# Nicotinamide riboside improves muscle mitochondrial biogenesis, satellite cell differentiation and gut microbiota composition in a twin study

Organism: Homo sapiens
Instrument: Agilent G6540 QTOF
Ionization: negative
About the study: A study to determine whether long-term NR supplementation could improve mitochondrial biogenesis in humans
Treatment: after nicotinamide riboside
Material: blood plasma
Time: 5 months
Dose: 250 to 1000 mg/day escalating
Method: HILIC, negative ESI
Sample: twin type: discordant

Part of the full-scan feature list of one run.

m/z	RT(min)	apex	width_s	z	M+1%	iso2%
362.991	3.83	9.3e2	9	-	-	-
258.998	3.84	1.2e3	9	-	-	-
682.999	3.84	1.2e3	43	-	-	-
739.001	3.84	9.7e2	18	-	-	-
704.996	3.84	9.5e2	10	-	-	-
338.996	3.85	1.2e3	4	-	-	-
488.990	3.85	1.2e3	7	-	-	-
622.990	3.85	1.0e3	8	-	-	-
494.992	3.86	1.4e3	39	-	-	-
506.995	3.86	1.3e3	30	-	-	-
268.985	3.86	1.3e3	4	-	-	-
526.989	3.86	1.3e3	4	-	-	-
634.993	3.86	1.1e3	20	-	-	-
681.000	3.86	1.1e3	33	-	-	-
230.991	3.86	1.1e3	10	-	-	-
454.999	3.87	1.3e3	7	-	-	-
410.994	3.87	1.3e3	50	-	-	-
302.988	3.87	1.2e3	4	-	-	-
113.989	3.87	1.1e3	10	-	-	-
464.996	3.87	1.1e3	8	-	-	-
298.997	3.87	1.1e3	7	-	-	-
412.990	3.87	1.0e3	9	-	-	-
783.009	3.87	9.9e2	7	-	-	-
532.996	3.88	1.3e3	9	-	-	-
508.994	3.88	1.3e3	36	-	-	-
466.996	3.88	1.2e3	28	-	-	-
392.992	3.88	1.1e3	14	-	-	-
687.001	3.88	1.1e3	65	-	-	-
635.004	3.88	1.1e3	7	-	-	-
240.991	3.88	9.7e2	7	-	-	-
254.989	3.88	9.1e2	14	-	-	-
250.992	3.88	9.0e2	13	-	-	-
502.996	3.89	1.4e3	42	-	-	-
336.988	3.89	1.1e3	5	-	-	-
362.995	3.89	1.1e3	16	-	-	-
426.990	3.89	1.1e3	13	-	-	-
320.999	3.89	9.6e2	10	-	-	-
829.013	3.89	9.4e2	9	-	-	-
479.002	3.89	9.3e2	2	-	-	-
280.990	3.89	9.1e2	12	-	-	-
262.993	3.90	1.3e3	39	-	-	-
598.999	3.90	1.2e3	18	-	-	-
481.000	3.90	1.2e3	7	-	-	-
436.993	3.90	1.2e3	6	-	-	-
811.005	3.90	1.1e3	17	-	-	-
226.994	3.90	1.0e3	36	-	-	-
753.003	3.90	8.9e2	13	-	-	-
302.991	3.91	1.1e3	4	-	-	-
338.994	3.91	1.1e3	7	-	-	-
286.992	3.91	9.9e2	7	-	-	-
442.988	3.91	9.4e2	5	-	-	-
218.989	3.92	1.4e3	46	-	-	-
354.993	3.92	1.3e3	6	-	-	-
492.997	3.92	1.1e3	31	-	-	-
631.002	3.92	9.9e2	6	-	-	-
454.997	3.93	1.3e3	28	-	-	-
550.998	3.93	1.1e3	5	-	-	-
775.003	3.93	1.1e3	35	-	-	-
556.996	3.93	1.0e3	24	-	-	-
780.999	3.93	9.4e2	19	-	-	-
846.992	3.93	9.1e2	6	-	-	-
280.984	3.94	1.2e3	6	-	-	-
514.998	3.94	1.1e3	11	-	-	-
819.002	3.94	9.6e2	55	-	-	-
498.997	3.94	9.4e2	6	-	-	-
817.011	3.94	9.3e2	10	-	-	-
350.992	3.95	1.4e3	20	-	-	-
546.998	3.95	1.3e3	73	-	-	-
575.002	3.95	1.1e3	6	-	-	-
613.006	3.95	9.7e2	7	-	-	-
398.993	3.95	9.5e2	12	-	-	-
572.992	3.95	9.5e2	5	-	-	-
424.991	3.96	1.3e3	42	-	-	-
416.995	3.96	1.3e3	7	-	-	-
406.988	3.96	1.2e3	6	-	-	-
488.998	3.96	1.0e3	12	-	-	-
640.996	3.96	9.7e2	7	-	-	-
786.999	3.96	9.5e2	7	-	-	-
705.007	3.97	1.1e3	6	-	-	-
590.999	3.97	1.0e3	13	-	-	-
731.001	3.97	1.0e3	28	-	-	-
462.996	3.97	1.0e3	4	-	-	-
336.993	3.98	1.2e3	9	-	-	-
306.998	3.98	1.0e3	4	-	-	-
422.995	3.98	1.0e3	6	-	-	-
617.000	3.99	1.2e3	8	-	-	-
660.999	3.99	1.1e3	23	-	-	-
517.003	3.99	1.0e3	7	-	-	-
226.996	3.99	1.0e3	9	-	-	-
278.989	3.99	9.7e2	5	-	-	-
651.010	3.99	9.2e2	4	-	-	-
909.007	3.99	9.0e2	42	-	-	-
346.997	4.00	1.4e3	12	-	-	-
420.997	4.00	1.4e3	23	-	-	-
604.999	4.00	1.3e3	46	-	-	-
256.989	4.00	1.2e3	28	-	-	-
562.997	4.00	1.1e3	10	-	-	-
366.989	4.00	1.1e3	6	-	-	-
813.004	4.00	1.1e3	35	-	-	-
304.992	4.00	1.0e3	20	-	-	-
680.994	4.00	9.7e2	12	-	-	-
816.996	4.00	8.9e2	9	-	-	-
518.997	4.01	1.4e3	24	-	-	-
537.000	4.01	1.2e3	9	-	-	-
446.997	4.01	1.2e3	21	-	-	-
482.999	4.01	1.2e3	9	-	-	-
630.995	4.01	1.1e3	20	-	-	-
739.006	4.01	1.1e3	21	-	-	-
316.993	4.01	1.1e3	14	-	-	-
361.000	4.01	1.1e3	5	-	-	-
320.999	4.01	9.2e2	6	-	-	-
291.001	4.01	9.2e2	9	-	-	-
729.007	4.01	9.0e2	17	-	-	-
423.002	4.02	1.4e3	12	-	-	-
340.999	4.02	1.4e3	9	-	-	-
554.993	4.02	1.4e3	12	-	-	-
342.988	4.02	1.3e3	19	-	-	-
523.000	4.02	1.3e3	12	-	-	-
314.993	4.02	1.3e3	11	-	-	-
735.000	4.02	1.2e3	36	-	-	-
404.999	4.02	1.2e3	23	-	-	-
579.005	4.02	1.1e3	5	-	-	-
332.994	4.02	1.1e3	6	-	-	-
298.996	4.02	1.1e3	4	-	-	-
707.002	4.02	1.1e3	45	-	-	-
835.007	4.02	1.0e3	9	-	-	-
791.000	4.02	9.0e2	29	-	-	-
520.998	4.03	1.3e3	11	-	-	-
570.997	4.03	1.2e3	34	-	-	-
889.003	4.03	1.2e3	9	-	-	-
627.000	4.03	1.1e3	26	-	-	-
476.995	4.03	9.4e2	9	-	-	-
247.001	4.03	9.1e2	10	-	-	-
841.003	4.03	9.0e2	48	-	-	-
394.989	4.04	1.4e3	18	-	-	-
258.997	4.04	1.4e3	11	-	-	-
378.997	4.04	1.3e3	15	-	-	-
698.999	4.04	1.2e3	26	-	-	-
701.008	4.04	1.1e3	12	-	-	-
645.003	4.04	1.1e3	8	-	-	-
769.001	4.04	1.1e3	18	-	-	-
688.996	4.04	1.0e3	17	-	-	-
855.007	4.04	9.2e2	25	-	-	-
717.003	4.04	9.1e2	14	-	-	-
801.002	4.04	9.1e2	34	-	-	-
504.998	4.05	1.4e3	21	-	-	-
514.995	4.05	1.3e3	23	-	-	-
366.996	4.05	1.2e3	23	-	-	-
651.000	4.05	1.2e3	13	-	-	-
474.991	4.05	1.2e3	20	-	-	-
694.997	4.05	1.2e3	44	-	-	-
789.000	4.05	1.2e3	40	-	-	-
286.993	4.05	1.1e3	5	-	-	-
861.006	4.05	9.8e2	76	-	-	-
847.008	4.05	9.3e2	32	-	-	-
538.990	4.05	9.0e2	5	-	-	-
563.001	4.06	1.3e3	28	-	-	-
629.000	4.06	1.3e3	40	-	-	-
186.104	4.06	1.3e3	25	-	-	-
610.998	4.06	1.2e3	25	-	-	-
412.994	4.06	1.2e3	29	-	-	-
647.000	4.06	1.1e3	62	-	-	-
510.997	4.06	1.1e3	34	-	-	-
478.991	4.06	1.1e3	9	-	-	-
606.995	4.06	1.1e3	8	-	-	-
574.996	4.06	1.0e3	17	-	-	-
380.988	4.06	1.0e3	4	-	-	-
843.007	4.06	9.5e2	36	-	-	-
594.997	4.07	1.3e3	18	-	-	-
868.997	4.07	1.1e3	8	-	-	-
542.997	4.07	1.1e3	8	-	-	-
330.992	4.07	1.1e3	13	-	-	-
719.004	4.07	1.0e3	29	-	-	-
711.005	4.07	1.0e3	20	-	-	-
797.003	4.07	9.4e2	26	-	-	-
760.999	4.07	9.3e2	31	-	-	-
444.990	4.08	1.4e3	75	-	-	-
751.003	4.08	1.1e3	44	-	-	-
416.994	4.08	1.1e3	5	-	-	-
656.997	4.08	1.0e3	20	-	-	-
555.001	4.09	1.4e3	20	-	-	-
578.997	4.09	1.3e3	8	-	-	-
624.998	4.09	1.2e3	31	-	-	-
580.999	4.09	1.2e3	21	-	-	-
320.992	4.09	1.2e3	9	-	-	-
354.991	4.09	1.1e3	17	-	-	-
318.990	4.09	1.1e3	4	-	-	-
550.992	4.09	1.1e3	7	-	-	-
436.997	4.10	1.3e3	11	-	-	-
478.997	4.10	1.1e3	31	-	-	-
674.996	4.10	1.0e3	10	-	-	-
857.004	4.10	9.9e2	15	-	-	-
456.994	4.11	1.2e3	39	-	-	-
669.000	4.11	1.2e3	52	-	-	-
586.999	4.11	1.1e3	34	-	-	-
831.003	4.11	9.4e2	27	-	-	-
544.994	4.12	1.2e3	36	-	-	-
526.999	4.12	1.1e3	15	-	-	-
380.992	4.12	9.9e2	7	-	-	-
649.007	4.12	9.7e2	10	-	-	-
